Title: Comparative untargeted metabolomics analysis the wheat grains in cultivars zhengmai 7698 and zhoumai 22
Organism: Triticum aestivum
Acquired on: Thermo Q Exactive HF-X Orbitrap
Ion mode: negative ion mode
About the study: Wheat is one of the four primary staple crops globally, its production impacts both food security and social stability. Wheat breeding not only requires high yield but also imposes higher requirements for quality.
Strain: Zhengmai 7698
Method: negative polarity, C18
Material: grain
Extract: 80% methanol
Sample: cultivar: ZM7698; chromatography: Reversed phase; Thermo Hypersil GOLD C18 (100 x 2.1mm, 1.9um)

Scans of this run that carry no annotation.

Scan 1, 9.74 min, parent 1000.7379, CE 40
S 25-100% | 217.8979, 279.2329, 1000.7432
M 5-25% | 78.9583, 88.9072, 92.0416, 300.9813, 543.7247, 792.0779, 811.8785

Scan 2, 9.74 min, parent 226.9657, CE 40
S 25-100% | 130.9827, 158.9778
M 5-25% | 70.9982, 86.9936, 102.9888, 114.9877, 140.9958, 142.9937, 162.9996, 178.9952, 206.9899
W 0-5% | 92.9956, 166.9964, 181.0735, 210.9746

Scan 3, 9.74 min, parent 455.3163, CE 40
S 25-100% | 109.0646, 112.9844, 114.9898, 250.9671, 300.9812, 455.3187
M 5-25% | 59.0531, 64.0058, 96.9609, 107.0499, 180.9733, 187.1068, 202.9938, 248.9623, 301.2573, 359.8865, 411.3314, 429.3448

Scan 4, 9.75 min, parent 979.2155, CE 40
S 25-100% | 180.8005, 300.9756, 301.0255, 738.4460
M 5-25% | 202.0066, 245.9251

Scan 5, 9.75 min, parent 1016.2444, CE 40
S 25-100% | 300.9825
M 5-25% | 80.0563, 314.6842, 404.9806, 455.4016, 495.6003, 526.2358, 711.5031, 954.9055

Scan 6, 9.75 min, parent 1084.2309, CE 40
S 25-100% | 300.9788, 301.0132, 356.7378, 431.4643, 497.9257, 498.0026, 856.0168

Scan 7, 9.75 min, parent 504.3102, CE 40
S 25-100% | 279.2331, 504.3098
M 5-25% | 78.9587, 224.0701, 300.9814
W 0-5% | 67.0785, 152.9964, 168.0440, 307.2706

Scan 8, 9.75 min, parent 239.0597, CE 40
S 25-100% | 102.9556, 223.0281
M 5-25% | 74.9902, 91.0215, 112.9847, 214.9757
W 0-5% | 59.0160, 63.0148, 66.9778, 149.0100, 170.9459, 175.0201, 178.9936, 190.9940, 199.0015, 206.9993, 215.0018, 218.9882, 219.0095, 239.0615

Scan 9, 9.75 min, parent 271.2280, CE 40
S 25-100% | 225.2218, 271.2281
M 5-25% | 202.9940, 204.9903, 250.9951
W 0-5% | 53.0452, 66.0596, 91.0857, 94.9382, 96.9310, 117.9906, 167.0128, 185.8003, 185.9058, 186.9994, 223.0025

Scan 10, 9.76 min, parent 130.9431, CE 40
S 25-100% | 62.4309, 80.7105, 92.0918, 95.1194

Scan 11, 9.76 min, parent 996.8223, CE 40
S 25-100% | 300.9649, 301.0080, 710.9146
M 5-25% | 272.7663, 454.8419

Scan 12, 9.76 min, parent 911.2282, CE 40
S 25-100% | 301.0004, 710.7280
M 5-25% | 123.9082, 144.1687, 453.8076, 461.3683
